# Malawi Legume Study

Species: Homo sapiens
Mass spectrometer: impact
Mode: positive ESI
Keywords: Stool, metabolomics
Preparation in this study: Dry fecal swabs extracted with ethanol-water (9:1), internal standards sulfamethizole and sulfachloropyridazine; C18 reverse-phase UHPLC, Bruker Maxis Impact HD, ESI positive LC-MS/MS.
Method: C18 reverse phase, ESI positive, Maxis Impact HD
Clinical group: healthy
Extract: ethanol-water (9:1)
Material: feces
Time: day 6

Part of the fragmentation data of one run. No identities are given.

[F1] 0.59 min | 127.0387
| m/z | rel. int. |
|---|---|
| 81.0382 | 8 |
| 84.0425 | 8 |
| 84.9590 | 30 |
| 86.0951 | 4 |
| 108.0313 | 5 |
| 111.0472 | 6 |
| 114.0459 | 5 |
| 116.0013 | 5 |
| 127.0385 | 100 |

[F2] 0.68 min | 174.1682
| m/z | rel. int. |
|---|---|
| 75.0444 | 5 |
| 85.0643 | 10 |
| 86.0486 | 5 |
| 86.9653 | 4 |
| 113.0278 | 5 |
| 125.0014 | 4 |
| 128.0721 | 3 |
| 132.0021 | 4 |
| 133.9262 | 6 |
| 145.0212 | 3 |
| 148.0451 | 3 |
| 150.0150 | 13 |
| 151.0207 | 3 |
| 152.9994 | 5 |
| 155.0034 | 4 |
| 156.0896 | 5 |
| 156.1106 | 8 |
| 156.1389 | 100 |
| 157.1425 | 4 |
| 159.0093 | 5 |
| 169.9845 | 3 |
| 172.1877 | 4 |
| 174.1678 | 26 |

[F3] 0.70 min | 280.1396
| m/z | rel. int. |
|---|---|
| 91.0580 | 10 |
| 104.0508 | 11 |
| 116.0607 | 9 |
| 117.0774 | 10 |
| 125.0149 | 8 |
| 130.0492 | 10 |
| 131.0009 | 8 |
| 133.0367 | 12 |
| 134.0320 | 9 |
| 135.0558 | 7 |
| 136.0764 | 100 |
| 137.0945 | 8 |
| 139.1110 | 9 |
| 150.0593 | 55 |
| 165.0589 | 7 |
| 165.1315 | 7 |
| 168.0566 | 13 |
| 171.0311 | 8 |
| 182.0791 | 7 |
| 183.8840 | 8 |
| 209.0625 | 12 |
| 216.0760 | 16 |
| 225.1618 | 7 |
| 253.0580 | 7 |
| 253.1112 | 7 |
| 261.0877 | 7 |
| 262.0761 | 14 |
| 262.1019 | 9 |

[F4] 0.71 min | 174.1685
| m/z | rel. int. |
|---|---|
| 85.0615 | 5 |
| 114.0780 | 3 |
| 114.0899 | 3 |
| 150.0133 | 14 |
| 156.1387 | 100 |
| 157.1413 | 33 |
| 161.0958 | 3 |
| 174.1678 | 48 |

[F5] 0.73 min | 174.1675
| m/z | rel. int. |
|---|---|
| 122.0216 | 4 |
| 132.0043 | 5 |
| 150.0140 | 5 |
| 155.0220 | 4 |
| 156.1388 | 100 |
| 157.1410 | 4 |
| 174.1684 | 31 |

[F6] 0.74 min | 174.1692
| m/z | rel. int. |
|---|---|
| 85.0661 | 5 |
| 114.0931 | 5 |
| 122.0219 | 3 |
| 132.0037 | 9 |
| 150.0147 | 8 |
| 156.1385 | 100 |
| 157.1419 | 8 |
| 159.0100 | 4 |
| 172.0618 | 4 |
| 174.1696 | 20 |

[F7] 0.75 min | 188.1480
| m/z | rel. int. |
|---|---|
| 84.9584 | 3 |
| 86.0971 | 33 |
| 102.1192 | 4 |
| 114.0892 | 8 |
| 123.9373 | 4 |
| 126.0334 | 4 |
| 128.1075 | 44 |
| 128.1343 | 4 |
| 129.1506 | 4 |
| 132.1005 | 8 |
| 141.0928 | 4 |
| 143.1201 | 4 |
| 145.1335 | 100 |
| 146.1378 | 8 |
| 152.0322 | 5 |
| 164.0444 | 3 |
| 166.9937 | 5 |
| 169.1338 | 4 |
| 180.9913 | 4 |
| 188.1465 | 15 |

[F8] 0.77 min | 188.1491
| m/z | rel. int. |
|---|---|
| 86.0966 | 27 |
| 126.0338 | 3 |
| 128.1077 | 60 |
| 141.1043 | 4 |
| 142.9567 | 4 |
| 144.0625 | 3 |
| 145.1338 | 100 |
| 146.1375 | 15 |
| 146.9621 | 4 |
| 151.0135 | 4 |
| 163.9421 | 6 |
| 165.9825 | 3 |
| 169.1367 | 7 |
| 177.0158 | 10 |
| 181.9525 | 5 |
| 182.9462 | 4 |
| 184.1080 | 4 |
| 188.1504 | 32 |

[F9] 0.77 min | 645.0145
| m/z | rel. int. |
|---|---|
| 146.9951 | 19 |
| 197.0834 | 17 |
| 266.1566 | 24 |
| 272.9331 | 13 |
| 277.1789 | 15 |
| 297.9939 | 16 |
| 334.1919 | 14 |
| 343.9806 | 17 |
| 352.9538 | 17 |
| 358.0680 | 14 |
| 360.1000 | 13 |
| 365.1001 | 21 |
| 366.9180 | 15 |
| 378.0161 | 17 |
| 407.9569 | 13 |
| 442.8521 | 13 |
| 502.0797 | 17 |
| 524.8337 | 18 |
| 545.0387 | 13 |
| 554.8957 | 13 |
| 558.0062 | 22 |
| 568.0935 | 28 |
| 573.8737 | 13 |
| 584.8994 | 13 |
| 602.0189 | 23 |
| 603.0110 | 13 |
| 611.4377 | 16 |
| 645.0149 | 100 |

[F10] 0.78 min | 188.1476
| m/z | rel. int. |
|---|---|
| 81.0660 | 4 |
| 86.0954 | 38 |
| 87.0965 | 5 |
| 114.0888 | 5 |
| 128.0712 | 4 |
| 128.1063 | 69 |
| 128.9483 | 3 |
| 129.1136 | 6 |
| 136.9527 | 3 |
| 144.1031 | 4 |
| 144.9885 | 4 |
| 145.1331 | 100 |
| 145.9274 | 3 |
| 146.1373 | 8 |
| 147.1146 | 3 |
| 153.9701 | 6 |
| 164.0287 | 3 |
| 181.9471 | 5 |
| 185.0474 | 4 |
| 188.1474 | 19 |

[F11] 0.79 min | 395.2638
| m/z | rel. int. |
|---|---|
| 118.0855 | 5 |
| 135.9360 | 5 |
| 155.1083 | 4 |
| 191.0139 | 11 |
| 203.0479 | 6 |
| 204.9708 | 4 |
| 209.0924 | 10 |
| 209.1252 | 100 |
| 210.1281 | 29 |
| 215.0225 | 4 |
| 219.0183 | 6 |
| 220.9927 | 6 |
| 227.0468 | 6 |
| 240.0056 | 7 |
| 266.1737 | 6 |
| 267.0279 | 5 |
| 268.9606 | 6 |
| 277.1397 | 6 |
| 305.0867 | 6 |
| 305.1540 | 6 |
| 333.1378 | 5 |
| 339.2236 | 6 |
| 345.1840 | 7 |
| 347.8233 | 9 |
| 348.1562 | 4 |
| 349.0752 | 5 |
| 370.0844 | 5 |
| 377.3389 | 7 |

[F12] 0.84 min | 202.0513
| m/z | rel. int. |
|---|---|
| 81.0701 | 4 |
| 119.9530 | 4 |
| 119.9731 | 13 |
| 122.0942 | 100 |
| 123.0953 | 6 |
| 124.1002 | 3 |
| 126.0564 | 5 |
| 135.9427 | 3 |
| 140.1029 | 15 |
| 141.0986 | 4 |
| 153.9461 | 3 |
| 157.0722 | 5 |
| 197.0085 | 4 |
| 202.0508 | 22 |

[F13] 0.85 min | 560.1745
| m/z | rel. int. |
|---|---|
| 83.0853 | 8 |
| 122.0942 | 26 |
| 188.9860 | 7 |
| 202.0508 | 100 |
| 203.0557 | 12 |
| 220.0630 | 35 |
| 221.0693 | 5 |
| 381.0733 | 4 |
| 381.1151 | 33 |
| 382.1170 | 5 |
| 387.1127 | 4 |
| 416.0155 | 4 |

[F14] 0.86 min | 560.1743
| m/z | rel. int. |
|---|---|
| 83.0853 | 5 |
| 119.9723 | 4 |
| 122.0942 | 13 |
| 197.0988 | 7 |
| 198.0991 | 3 |
| 201.7730 | 3 |
| 202.0512 | 100 |
| 203.0541 | 8 |
| 205.0489 | 3 |
| 220.0639 | 25 |
| 221.0585 | 5 |
| 272.0519 | 4 |
| 301.1548 | 9 |
| 314.0527 | 3 |
| 333.0123 | 4 |
| 381.1104 | 14 |
| 382.0805 | 3 |
| 383.1020 | 4 |
| 429.9948 | 4 |

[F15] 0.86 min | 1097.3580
| m/z | rel. int. |
|---|---|
| 122.0953 | 3 |
| 149.8367 | 4 |
| 202.0521 | 100 |
| 203.0533 | 8 |
| 204.0425 | 6 |
| 220.0637 | 22 |
| 224.0326 | 3 |
| 301.1565 | 7 |
| 381.1110 | 78 |
| 382.1165 | 16 |
| 383.1080 | 5 |
| 384.1233 | 6 |
| 555.2180 | 4 |
| 560.1741 | 70 |
| 561.1769 | 23 |
| 562.1683 | 12 |
| 565.0699 | 4 |
| 581.1624 | 4 |
| 739.2307 | 17 |
| 741.2037 | 6 |
| 741.2473 | 4 |
| 743.2333 | 4 |
| 759.2111 | 3 |
| 804.5402 | 3 |

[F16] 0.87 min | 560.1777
| m/z | rel. int. |
|---|---|
| 83.0847 | 10 |
| 119.9733 | 9 |
| 122.0960 | 27 |
| 123.0894 | 3 |
| 202.0502 | 100 |
| 203.0524 | 25 |
| 204.0200 | 3 |
| 204.0467 | 4 |
| 220.0096 | 3 |
| 220.0605 | 32 |
| 222.0603 | 6 |
| 224.0384 | 3 |
| 243.0784 | 3 |
| 268.9424 | 9 |
| 270.9374 | 3 |
| 289.0839 | 3 |
| 295.0697 | 3 |
| 301.1599 | 3 |
| 333.9238 | 5 |
| 346.0728 | 5 |
| 350.0358 | 5 |
| 351.0168 | 7 |
| 368.0407 | 7 |
| 372.0979 | 4 |
| 378.6746 | 3 |
| 381.1146 | 34 |
| 382.1240 | 5 |
| 387.1089 | 4 |

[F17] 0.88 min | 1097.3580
| m/z | rel. int. |
|---|---|
| 122.0929 | 6 |
| 197.0943 | 9 |
| 198.1290 | 4 |
| 202.0520 | 84 |
| 203.0529 | 5 |
| 204.0482 | 5 |
| 205.0434 | 4 |
| 220.0600 | 36 |
| 288.9148 | 5 |
| 301.1557 | 6 |
| 365.1003 | 5 |
| 377.1509 | 5 |
| 381.1120 | 100 |
| 382.1250 | 7 |
| 383.1087 | 9 |
| 469.1275 | 5 |
| 560.1736 | 63 |
| 561.1791 | 23 |
| 562.1809 | 8 |
| 563.1805 | 7 |
| 628.9946 | 6 |
| 648.2083 | 5 |
| 738.2184 | 4 |
| 739.2469 | 22 |
| 740.2457 | 8 |
| 741.2070 | 4 |
| 791.5698 | 5 |
| 923.1967 | 6 |

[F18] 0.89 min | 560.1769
| m/z | rel. int. |
|---|---|
| 82.9913 | 7 |
| 119.9650 | 11 |
| 122.0950 | 44 |
| 134.9956 | 7 |
| 191.0272 | 7 |
| 199.0839 | 7 |
| 200.0931 | 12 |
| 202.0514 | 100 |
| 203.0622 | 14 |
| 204.0514 | 14 |
| 208.0895 | 7 |
| 209.1267 | 7 |
| 220.0629 | 52 |
| 263.2362 | 7 |
| 268.9537 | 9 |
| 277.9353 | 7 |
| 278.0160 | 7 |
| 301.0486 | 10 |
| 331.9314 | 8 |
| 361.0849 | 7 |
| 378.1627 | 7 |
| 381.1084 | 17 |
| 382.1281 | 17 |
| 383.1089 | 10 |
| 415.8816 | 7 |
| 448.9588 | 9 |
| 512.0563 | 7 |
| 536.2829 | 7 |

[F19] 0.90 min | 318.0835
| m/z | rel. int. |
|---|---|
| 83.0853 | 10 |
| 105.0352 | 16 |
| 117.9284 | 10 |
| 135.9388 | 23 |
| 146.9663 | 9 |
| 149.0587 | 19 |
| 150.0589 | 23 |
| 151.0639 | 12 |
| 153.9460 | 14 |
| 154.0276 | 19 |
| 168.0113 | 10 |
| 174.0368 | 9 |
| 186.0214 | 24 |
| 188.0418 | 23 |
| 190.0775 | 10 |
| 193.0286 | 10 |
| 213.0706 | 19 |
| 217.1497 | 9 |
| 233.9235 | 9 |
| 236.0318 | 13 |
| 236.0512 | 14 |
| 254.0379 | 26 |
| 255.9495 | 9 |
| 272.0482 | 100 |
| 290.0552 | 60 |
| 295.0654 | 52 |
| 296.0427 | 12 |
| 313.0738 | 18 |

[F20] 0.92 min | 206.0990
| m/z | rel. int. |
|---|---|
| 118.0645 | 9 |
| 130.0653 | 4 |
| 132.0802 | 9 |
| 142.0656 | 3 |
| 143.0736 | 8 |
| 144.0811 | 10 |
| 146.0616 | 51 |
| 147.0623 | 7 |
| 159.0896 | 5 |
| 170.0624 | 8 |
| 188.0332 | 5 |
| 188.0708 | 100 |
| 189.0756 | 18 |

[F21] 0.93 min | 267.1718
| m/z | rel. int. |
|---|---|
| 83.0920 | 10 |
| 95.0602 | 10 |
| 105.0691 | 9 |
| 110.0598 | 6 |
| 112.0865 | 6 |
| 124.0744 | 10 |
| 128.1109 | 12 |
| 137.0611 | 12 |
| 140.9052 | 7 |
| 153.9552 | 9 |
| 154.1004 | 12 |
| 157.0946 | 9 |
| 165.8850 | 8 |
| 167.0348 | 9 |
| 168.1055 | 10 |
| 185.1332 | 7 |
| 193.0160 | 6 |
| 200.9407 | 10 |
| 211.0360 | 8 |
| 214.0083 | 9 |
| 224.0232 | 8 |
| 238.0465 | 6 |
| 250.1469 | 46 |
| 251.1511 | 7 |
| 253.7243 | 7 |
| 260.9698 | 8 |
| 262.9976 | 9 |
| 267.1685 | 100 |

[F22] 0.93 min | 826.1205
| m/z | rel. int. |
|---|---|
| 138.0458 | 5 |
| 139.0402 | 4 |
| 188.0701 | 20 |
| 190.0788 | 7 |
| 203.0486 | 4 |
| 205.0976 | 20 |
| 310.0055 | 4 |
| 332.9613 | 5 |
| 351.9576 | 4 |
| 354.9283 | 4 |
| 433.9321 | 6 |
| 475.9937 | 11 |
| 494.0049 | 4 |
| 540.0027 | 10 |
| 553.5555 | 5 |
| 558.0121 | 10 |
| 576.3998 | 5 |
| 606.4894 | 4 |
| 622.0314 | 100 |
| 623.0373 | 12 |
| 623.9431 | 4 |
| 644.0058 | 14 |
| 645.9083 | 4 |
| 659.3245 | 4 |
| 670.0699 | 4 |
| 722.1499 | 5 |
| 762.5453 | 4 |
| 788.1174 | 4 |

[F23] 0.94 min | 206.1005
| m/z | rel. int. |
|---|---|
| 115.0541 | 3 |
| 118.0657 | 9 |
| 143.0726 | 6 |
| 144.0790 | 8 |
| 146.0604 | 46 |
| 147.0624 | 3 |
| 159.0911 | 7 |
| 170.0602 | 6 |
| 188.0704 | 100 |
| 189.0731 | 13 |

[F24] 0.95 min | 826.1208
| m/z | rel. int. |
|---|---|
| 188.0696 | 17 |
| 189.0737 | 4 |
| 203.0455 | 4 |
| 205.0952 | 21 |
| 206.0944 | 5 |
| 285.9528 | 4 |
| 356.9644 | 4 |
| 373.9669 | 4 |
| 399.1289 | 4 |
| 415.9798 | 4 |
| 424.4116 | 3 |
| 428.1022 | 5 |
| 455.9927 | 6 |
| 458.9555 | 4 |
| 497.4030 | 4 |
| 540.0125 | 5 |
| 577.9829 | 4 |
| 598.5491 | 4 |
| 622.0281 | 100 |
| 623.0340 | 9 |
| 644.0188 | 7 |
| 645.0178 | 7 |
| 652.4417 | 5 |
| 657.1216 | 5 |
| 661.1128 | 3 |
| 752.8026 | 3 |

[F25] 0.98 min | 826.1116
| m/z | rel. int. |
|---|---|
| 118.0673 | 4 |
| 140.0654 | 4 |
| 184.0912 | 4 |
| 188.0710 | 30 |
| 203.0537 | 7 |
| 205.0970 | 22 |
| 206.1028 | 5 |
| 208.9631 | 4 |
| 250.9090 | 3 |
| 329.1664 | 4 |
| 340.0362 | 4 |
| 377.2648 | 5 |
| 399.0658 | 5 |
| 472.8053 | 4 |
| 475.9897 | 4 |
| 481.9680 | 5 |
| 540.0055 | 9 |
| 560.9680 | 4 |
| 571.9481 | 4 |
| 587.8843 | 4 |
| 601.9418 | 4 |
| 622.0289 | 100 |
| 623.0350 | 13 |
| 624.0190 | 4 |
| 637.3430 | 5 |
| 644.0096 | 5 |
| 645.0304 | 4 |
| 788.2424 | 5 |

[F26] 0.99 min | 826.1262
| m/z | rel. int. |
|---|---|
| 146.0613 | 9 |
| 188.0712 | 13 |
| 189.0738 | 4 |
| 191.9563 | 4 |
| 203.0495 | 4 |
| 205.0591 | 3 |
| 205.0986 | 17 |
| 206.1000 | 10 |
| 248.9919 | 4 |
| 267.3040 | 4 |
| 398.3482 | 4 |
| 413.9685 | 5 |
| 417.4694 | 4 |
| 435.0016 | 3 |
| 443.2878 | 4 |
| 449.4827 | 4 |
| 455.9849 | 4 |
| 466.3781 | 5 |
| 475.9844 | 5 |
| 540.0133 | 5 |
| 602.9591 | 3 |
| 607.0604 | 4 |
| 622.0250 | 100 |
| 622.0902 | 4 |
| 623.0360 | 18 |
| 624.0735 | 7 |
| 644.0031 | 4 |
| 690.4210 | 4 |

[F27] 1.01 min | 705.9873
| m/z | rel. int. |
|---|---|
| 90.1117 | 6 |
| 246.8467 | 5 |
| 250.9797 | 5 |
| 331.1705 | 6 |
| 344.0691 | 8 |
| 346.9542 | 6 |
| 364.1107 | 5 |
| 389.0988 | 5 |
| 400.9586 | 6 |
| 411.8721 | 7 |
| 449.4672 | 7 |
| 461.0434 | 6 |
| 462.0425 | 8 |
| 463.4658 | 6 |
| 503.0135 | 6 |
| 525.0765 | 6 |
| 543.8787 | 7 |
| 586.4979 | 5 |
| 606.1696 | 6 |
| 622.0754 | 6 |
| 643.9539 | 6 |
| 644.0122 | 100 |
| 645.0010 | 13 |
| 650.1595 | 7 |
| 663.8958 | 6 |
| 665.6067 | 7 |
| 680.3638 | 6 |
| 705.9838 | 12 |

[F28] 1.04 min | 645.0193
| m/z | rel. int. |
|---|---|
| 127.0380 | 6 |
| 205.9639 | 5 |
| 234.0379 | 7 |
| 258.1088 | 5 |
| 261.0258 | 7 |
| 272.1234 | 6 |
| 290.0067 | 5 |
| 312.7622 | 7 |
| 316.8638 | 6 |
| 347.0842 | 6 |
| 357.1064 | 8 |
| 366.9250 | 7 |
| 388.9292 | 6 |
| 428.8039 | 8 |
| 441.1961 | 13 |
| 456.9568 | 7 |
| 461.6782 | 7 |
| 487.9986 | 7 |
| 498.9583 | 5 |
| 504.0348 | 13 |
| 515.0421 | 8 |
| 621.0504 | 5 |
| 622.0333 | 8 |
| 637.9930 | 7 |
| 642.0088 | 6 |
| 645.0099 | 100 |

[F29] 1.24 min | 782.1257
| m/z | rel. int. |
|---|---|
| 144.0808 | 89 |
| 145.0847 | 6 |
| 161.1079 | 100 |
| 162.1039 | 9 |
| 166.0341 | 5 |
| 166.0828 | 6 |
| 168.0410 | 7 |
| 185.0461 | 7 |
| 215.9475 | 6 |
| 237.0303 | 5 |
| 321.2556 | 5 |
| 326.8810 | 8 |
| 329.9655 | 5 |
| 406.8449 | 5 |
| 429.8516 | 6 |
| 440.8590 | 6 |
| 470.5514 | 7 |
| 471.5623 | 6 |
| 475.0540 | 9 |
| 489.4705 | 7 |
| 548.7623 | 7 |
| 600.6007 | 5 |
| 608.7707 | 5 |
| 622.0233 | 24 |
| 623.0289 | 10 |
| 629.8430 | 5 |
| 688.7470 | 6 |
| 704.3946 | 7 |

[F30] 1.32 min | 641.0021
| m/z | rel. int. |
|---|---|
| 213.9946 | 29 |
| 299.0064 | 37 |
| 331.9964 | 34 |
| 332.8803 | 42 |
| 337.0864 | 25 |
| 354.1690 | 32 |
| 388.8839 | 24 |
| 400.8543 | 26 |
| 413.4417 | 38 |
| 413.7598 | 33 |
| 416.8553 | 38 |
| 422.8652 | 29 |
| 433.3955 | 24 |
| 454.4768 | 36 |
| 470.9127 | 24 |
| 471.1759 | 26 |
| 475.9851 | 22 |
| 477.0023 | 25 |
| 486.1024 | 32 |
| 490.0833 | 30 |
| 523.0414 | 37 |
| 527.1994 | 24 |
| 560.0098 | 28 |
| 560.8773 | 29 |
| 562.0134 | 34 |
| 602.0233 | 100 |
| 632.9376 | 29 |

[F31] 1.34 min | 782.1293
| m/z | rel. int. |
|---|---|
| 83.0216 | 5 |
| 144.0819 | 100 |
| 145.0835 | 15 |
| 160.9336 | 5 |
| 161.0714 | 4 |
| 161.1066 | 93 |
| 162.1095 | 28 |
| 335.0943 | 6 |
| 355.2346 | 6 |
| 355.9984 | 4 |
| 399.0509 | 4 |
| 414.9807 | 4 |
| 435.3242 | 5 |
| 442.8914 | 4 |
| 455.5178 | 5 |
| 545.5284 | 7 |
| 548.9800 | 6 |
| 549.4000 | 4 |
| 592.6886 | 6 |
| 614.8733 | 4 |
| 621.9809 | 5 |
| 622.0259 | 46 |
| 644.0223 | 4 |
| 651.6354 | 4 |
| 661.4684 | 5 |
| 675.5041 | 4 |
| 702.8482 | 4 |
| 715.5738 | 4 |

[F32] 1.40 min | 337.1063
| m/z | rel. int. |
|---|---|
| 86.0981 | 2 |
| 107.0487 | 3 |
| 107.8861 | 3 |
| 147.0440 | 2 |
| 153.0516 | 2 |
| 185.8337 | 5 |
| 187.0535 | 3 |
| 201.0430 | 3 |
| 206.1163 | 10 |
| 207.0191 | 4 |
| 208.1180 | 2 |
| 209.0147 | 2 |
| 217.0058 | 3 |
| 233.1154 | 2 |
| 244.0963 | 2 |
| 245.0280 | 6 |
| 245.1164 | 2 |
| 267.0404 | 4 |
| 268.0280 | 2 |
| 279.1145 | 2 |
| 286.0685 | 3 |
| 287.0574 | 2 |
| 291.1664 | 3 |
| 296.9636 | 2 |
| 298.0382 | 3 |
| 308.9019 | 3 |
| 335.0747 | 3 |
| 337.1036 | 100 |

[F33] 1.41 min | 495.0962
| m/z | rel. int. |
|---|---|
| 134.0651 | 5 |
| 147.0096 | 5 |
| 165.0228 | 8 |
| 167.0030 | 5 |
| 183.0342 | 18 |
| 185.0104 | 5 |
| 188.0699 | 5 |
| 201.0430 | 6 |
| 209.0079 | 7 |
| 216.9537 | 4 |
| 219.0637 | 4 |
| 224.0400 | 4 |
| 227.0262 | 10 |
| 245.0331 | 46 |
| 246.0312 | 8 |
| 256.9954 | 6 |
| 263.0487 | 7 |
| 263.9273 | 7 |
| 290.0005 | 5 |
| 294.9849 | 5 |
| 315.9762 | 6 |
| 316.3380 | 6 |
| 357.1297 | 6 |
| 361.0576 | 100 |
| 362.0668 | 14 |
| 363.0689 | 6 |
| 415.0344 | 6 |
| 456.1698 | 4 |

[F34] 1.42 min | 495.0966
| m/z | rel. int. |
|---|---|
| 140.0598 | 5 |
| 170.9597 | 5 |
| 181.0261 | 5 |
| 183.0371 | 11 |
| 185.0233 | 7 |
| 191.0485 | 8 |
| 201.0481 | 13 |
| 209.0128 | 10 |
| 220.0684 | 4 |
| 227.0244 | 20 |
| 245.0361 | 49 |
| 245.2411 | 4 |
| 245.9998 | 4 |
| 249.0317 | 4 |
| 274.9566 | 5 |
| 299.0445 | 4 |
| 313.2146 | 7 |
| 323.0032 | 4 |
| 338.0196 | 4 |
| 343.0477 | 7 |
| 345.0883 | 4 |
| 346.4183 | 5 |
| 361.0579 | 100 |
| 362.0574 | 15 |
| 363.0618 | 5 |
| 371.0161 | 4 |
| 387.2312 | 8 |
| 421.0031 | 6 |

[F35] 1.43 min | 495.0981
| m/z | rel. int. |
|---|---|
| 165.0229 | 5 |
| 167.0047 | 5 |
| 185.0089 | 5 |
| 201.0473 | 7 |
| 218.0083 | 5 |
| 219.0522 | 4 |
| 227.0232 | 6 |
| 244.9836 | 5 |
| 245.0317 | 25 |
| 246.0368 | 4 |
| 257.0689 | 3 |
| 263.0445 | 4 |
| 298.0571 | 3 |
| 343.0460 | 4 |
| 361.0612 | 100 |
| 362.0675 | 21 |
| 384.0819 | 5 |
| 414.0391 | 3 |
| 427.9778 | 3 |

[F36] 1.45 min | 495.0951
| m/z | rel. int. |
|---|---|
| 107.0488 | 3 |
| 140.0665 | 3 |
| 147.0135 | 5 |
| 149.0032 | 3 |
| 165.0257 | 5 |
| 181.0163 | 3 |
| 183.0331 | 10 |
| 184.8668 | 5 |
| 201.0449 | 7 |
| 205.0520 | 3 |
| 227.0229 | 17 |
| 242.0011 | 3 |
| 245.0318 | 32 |
| 300.9955 | 3 |
| 303.9122 | 3 |
| 336.0027 | 3 |
| 342.1793 | 3 |
| 344.0516 | 3 |
| 361.0607 | 100 |
| 362.0580 | 21 |
| 363.0688 | 3 |
| 379.0805 | 5 |
| 384.0740 | 5 |
| 424.9313 | 3 |
| 429.5262 | 4 |
| 429.6852 | 4 |
| 441.9609 | 3 |
| 466.2634 | 4 |

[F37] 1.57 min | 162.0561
| m/z | rel. int. |
|---|---|
| 97.0288 | 5 |
| 110.9734 | 4 |
| 116.0510 | 9 |
| 116.9723 | 4 |
| 125.9640 | 5 |
| 128.0217 | 7 |
| 138.9848 | 6 |
| 140.0619 | 5 |
| 144.0376 | 5 |
| 148.0352 | 8 |
| 159.0346 | 5 |
| 162.0573 | 100 |

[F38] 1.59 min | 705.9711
| m/z | rel. int. |
|---|---|
| 82.9468 | 7 |
| 321.0218 | 11 |
| 330.2050 | 6 |
| 337.1010 | 5 |
| 346.4249 | 7 |
| 349.2054 | 9 |
| 407.4162 | 10 |
| 447.8598 | 9 |
| 464.2269 | 10 |
| 481.0479 | 8 |
| 502.9632 | 6 |
| 503.9786 | 6 |
| 513.0515 | 12 |
| 513.9475 | 6 |
| 527.9121 | 6 |
| 549.0607 | 8 |
| 554.8746 | 5 |
| 564.9583 | 6 |
| 600.6800 | 6 |
| 643.8906 | 6 |
| 644.0142 | 100 |
| 645.0146 | 6 |
| 646.1575 | 7 |
| 672.9508 | 9 |
| 684.9714 | 6 |
| 688.9456 | 10 |
| 689.2880 | 5 |
| 705.9797 | 32 |

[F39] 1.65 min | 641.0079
| m/z | rel. int. |
|---|---|
| 130.0718 | 39 |
| 131.0485 | 23 |
| 204.9694 | 22 |
| 217.0967 | 31 |
| 246.9893 | 24 |
| 294.9346 | 27 |
| 308.0333 | 26 |
| 320.0452 | 22 |
| 325.2305 | 34 |
| 352.0565 | 39 |
| 354.9448 | 28 |
| 396.6719 | 38 |
| 397.9663 | 26 |
| 422.9202 | 36 |
| 434.1236 | 22 |
| 442.4056 | 40 |
| 453.0460 | 31 |
| 453.4975 | 26 |
| 472.4181 | 26 |
| 501.0985 | 30 |
| 540.0076 | 26 |
| 574.8861 | 29 |
| 582.0334 | 27 |
| 595.7953 | 29 |
| 602.0206 | 43 |
| 603.0051 | 28 |
| 608.8427 | 24 |
| 641.0049 | 100 |

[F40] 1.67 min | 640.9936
| m/z | rel. int. |
|---|---|
| 162.0113 | 43 |
| 195.2038 | 36 |
| 244.0783 | 41 |
| 259.9322 | 45 |
| 302.1028 | 48 |
| 330.8702 | 32 |
| 331.2104 | 80 |
| 337.1165 | 32 |
| 351.8613 | 32 |
| 365.1391 | 32 |
| 434.5055 | 43 |
| 437.8336 | 55 |
| 452.4452 | 38 |
| 455.9879 | 100 |
| 483.2584 | 36 |
| 490.0668 | 50 |
| 505.8574 | 46 |
| 509.5240 | 50 |
| 513.3277 | 36 |
| 542.0372 | 55 |
| 556.3831 | 36 |
| 557.9302 | 45 |
| 561.0446 | 38 |
| 575.8813 | 43 |
| 581.5030 | 45 |
| 591.0530 | 34 |
| 601.3484 | 45 |
| 602.0258 | 36 |

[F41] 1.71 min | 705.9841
| m/z | rel. int. |
|---|---|
| 86.0950 | 9 |
| 174.1357 | 8 |
| 266.9512 | 6 |
| 286.8660 | 9 |
| 321.1993 | 8 |
| 338.0189 | 6 |
| 349.6676 | 6 |
| 356.4128 | 9 |
| 379.3885 | 7 |
| 385.0606 | 7 |
| 393.9642 | 8 |
| 402.9277 | 8 |
| 460.4597 | 6 |
| 477.0067 | 7 |
| 483.9666 | 9 |
| 496.8417 | 6 |
| 563.0321 | 8 |
| 590.4203 | 9 |
| 602.0161 | 12 |
| 603.1196 | 8 |
| 610.9252 | 11 |
| 635.8644 | 9 |
| 643.9502 | 7 |
| 644.0097 | 100 |
| 645.0217 | 9 |
| 645.1138 | 7 |
| 672.7192 | 6 |
| 705.9874 | 14 |

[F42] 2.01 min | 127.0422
| m/z | rel. int. |
|---|---|
| 82.0135 | 4 |
| 84.9600 | 77 |
| 85.9603 | 5 |
| 97.9901 | 4 |
| 102.9710 | 10 |
| 127.0387 | 100 |

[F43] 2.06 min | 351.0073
| m/z | rel. int. |
|---|---|
| 105.0307 | 20 |
| 116.0720 | 11 |
| 135.0849 | 14 |
| 149.0643 | 18 |
| 174.9316 | 24 |
| 179.0424 | 14 |
| 183.0838 | 11 |
| 194.9952 | 12 |
| 206.1189 | 100 |
| 207.1272 | 23 |
| 225.0793 | 11 |
| 236.0553 | 15 |
| 257.0858 | 12 |
| 257.2484 | 12 |
| 279.0255 | 10 |
| 287.7865 | 16 |
| 291.6877 | 12 |
| 293.1756 | 12 |
| 299.2604 | 14 |
| 308.6789 | 12 |
| 328.7368 | 12 |
| 333.1449 | 10 |
| 333.1740 | 12 |
| 334.1186 | 10 |
| 341.9648 | 11 |
| 343.6690 | 15 |
| 348.9973 | 11 |
| 349.1877 | 45 |

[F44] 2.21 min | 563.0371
| m/z | rel. int. |
|---|---|
| 120.0799 | 11 |
| 169.0198 | 6 |
| 240.1163 | 6 |
| 249.9694 | 6 |
| 252.0334 | 9 |
| 261.0722 | 6 |
| 273.0242 | 6 |
| 286.1265 | 12 |
| 293.0140 | 100 |
| 294.0141 | 26 |
| 294.9955 | 9 |
| 311.0227 | 15 |
| 363.0039 | 9 |
| 372.9510 | 7 |
| 383.0338 | 7 |
| 387.9982 | 9 |
| 407.4857 | 6 |
| 408.0356 | 6 |
| 435.9699 | 6 |
| 447.2074 | 8 |
| 447.9317 | 7 |
| 449.0110 | 8 |
| 464.7366 | 7 |
| 487.6680 | 10 |
| 528.3824 | 7 |
| 528.9335 | 8 |
| 561.2454 | 6 |
| 561.3007 | 7 |

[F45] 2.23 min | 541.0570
| m/z | rel. int. |
|---|---|
| 108.0438 | 6 |
| 110.0912 | 3 |
| 156.0113 | 29 |
| 157.0178 | 11 |
| 159.0757 | 4 |
| 241.9421 | 3 |
| 259.0171 | 5 |
| 271.0317 | 100 |
| 272.0338 | 13 |
| 273.0249 | 17 |
| 275.1313 | 3 |
| 293.0106 | 4 |
| 295.9944 | 5 |
| 304.1447 | 4 |
| 350.0038 | 4 |
| 363.0064 | 4 |
| 401.0190 | 4 |
| 408.6627 | 3 |
| 439.0612 | 4 |
| 466.5177 | 3 |
| 515.9205 | 4 |

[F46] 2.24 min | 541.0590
| m/z | rel. int. |
|---|---|
| 92.0487 | 5 |
| 124.0228 | 4 |
| 156.0113 | 60 |
| 211.1427 | 4 |
| 234.2763 | 5 |
| 260.1672 | 4 |
| 267.1635 | 5 |
| 269.7331 | 7 |
| 271.0313 | 100 |
| 272.0331 | 17 |
| 273.0336 | 13 |
| 275.1382 | 9 |
| 290.0152 | 5 |
| 299.9667 | 5 |
| 312.9344 | 5 |
| 313.0902 | 4 |
| 322.2026 | 5 |
| 331.9995 | 4 |
| 394.3006 | 4 |
| 416.0941 | 4 |
| 434.2926 | 4 |
| 439.9128 | 6 |
| 446.0400 | 8 |
| 448.2356 | 4 |
| 483.1441 | 6 |
| 486.5295 | 4 |
| 523.2244 | 4 |
| 530.2561 | 4 |

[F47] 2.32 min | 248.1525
| m/z | rel. int. |
|---|---|
| 77.0390 | 3 |
| 107.0483 | 5 |
| 112.1086 | 6 |
| 113.0680 | 13 |
| 113.1178 | 5 |
| 119.0486 | 4 |
| 128.0936 | 5 |
| 129.1363 | 11 |
| 131.0529 | 9 |
| 139.0810 | 5 |
| 155.1186 | 39 |
| 156.1197 | 4 |
| 156.9990 | 5 |
| 158.0411 | 4 |
| 167.1156 | 4 |
| 176.0892 | 4 |
| 177.0142 | 6 |
| 197.1350 | 4 |
| 201.0412 | 6 |
| 212.1410 | 5 |
| 225.0905 | 100 |
| 226.0943 | 16 |
| 227.1500 | 8 |
| 229.2020 | 21 |
| 237.0387 | 6 |
| 239.0986 | 6 |
| 243.0839 | 5 |
| 248.1538 | 40 |

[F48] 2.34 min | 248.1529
| m/z | rel. int. |
|---|---|
| 84.0835 | 9 |
| 86.1011 | 5 |
| 95.0489 | 5 |
| 98.0974 | 5 |
| 107.0510 | 5 |
| 112.1123 | 27 |
| 119.0482 | 8 |
| 120.0576 | 16 |
| 129.1372 | 7 |
| 138.0943 | 4 |
| 148.0450 | 6 |
| 154.9827 | 5 |
| 155.1190 | 32 |
| 163.0381 | 6 |
| 165.0400 | 5 |
| 183.0818 | 4 |
| 201.0994 | 7 |
| 212.1838 | 10 |
| 215.0244 | 6 |
| 225.0914 | 100 |
| 226.0962 | 22 |
| 227.1405 | 9 |
| 229.1143 | 5 |
| 229.2031 | 27 |
| 230.2074 | 11 |
| 237.0299 | 17 |
| 238.9545 | 5 |
| 248.1522 | 77 |

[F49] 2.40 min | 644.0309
| m/z | rel. int. |
|---|---|
| 116.0160 | 35 |
| 134.9978 | 37 |
| 140.0681 | 42 |
| 145.0655 | 46 |
| 183.1620 | 32 |
| 186.9723 | 46 |
| 189.0894 | 42 |
| 195.0442 | 32 |
| 287.9471 | 35 |
| 312.9937 | 34 |
| 338.1455 | 43 |
| 373.9657 | 42 |
| 402.9449 | 62 |
| 415.1722 | 32 |
| 473.1789 | 37 |
| 479.0036 | 38 |
| 481.2027 | 37 |
| 486.4031 | 52 |
| 528.9079 | 40 |
| 529.0786 | 34 |
| 533.7092 | 34 |
| 562.1699 | 38 |
| 577.0275 | 37 |
| 595.2313 | 34 |
| 602.0436 | 100 |
| 605.8715 | 52 |
| 630.9924 | 34 |
| 640.9951 | 48 |

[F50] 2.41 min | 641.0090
| m/z | rel. int. |
|---|---|
| 150.0163 | 47 |
| 211.0705 | 46 |
| 247.0206 | 56 |
| 256.1326 | 49 |
| 267.9380 | 46 |
| 273.1105 | 53 |
| 408.2249 | 40 |
| 416.1046 | 58 |
| 427.0196 | 56 |
| 427.4887 | 46 |
| 433.5283 | 60 |
| 434.7899 | 40 |
| 443.3653 | 75 |
| 445.7855 | 42 |
| 456.9785 | 44 |
| 476.2159 | 70 |
| 494.1038 | 63 |
| 518.0125 | 67 |
| 523.1586 | 46 |
| 536.9934 | 40 |
| 544.6472 | 49 |
| 547.0203 | 70 |
| 573.9606 | 70 |
| 582.2665 | 42 |
| 602.0089 | 46 |
| 621.8387 | 42 |
| 622.2173 | 49 |
| 641.0074 | 100 |

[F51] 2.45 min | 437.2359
| m/z | rel. int. |
|---|---|
| 112.0502 | 5 |
| 120.0821 | 7 |
| 147.0475 | 5 |
| 152.9782 | 5 |
| 158.9285 | 5 |
| 182.0898 | 5 |
| 208.0894 | 5 |
| 216.0797 | 5 |
| 219.7627 | 7 |
| 230.0093 | 5 |
| 241.9594 | 5 |
| 275.1110 | 5 |
| 289.9463 | 8 |
| 295.2418 | 8 |
| 315.9464 | 6 |
| 321.8285 | 5 |
| 331.2176 | 6 |
| 349.1655 | 8 |
| 374.3447 | 5 |
| 388.1764 | 6 |
| 391.7272 | 5 |
| 393.4113 | 9 |
| 420.7037 | 5 |
| 421.2604 | 5 |
| 435.1384 | 5 |
| 435.2269 | 7 |
| 435.2821 | 7 |
| 437.2319 | 100 |
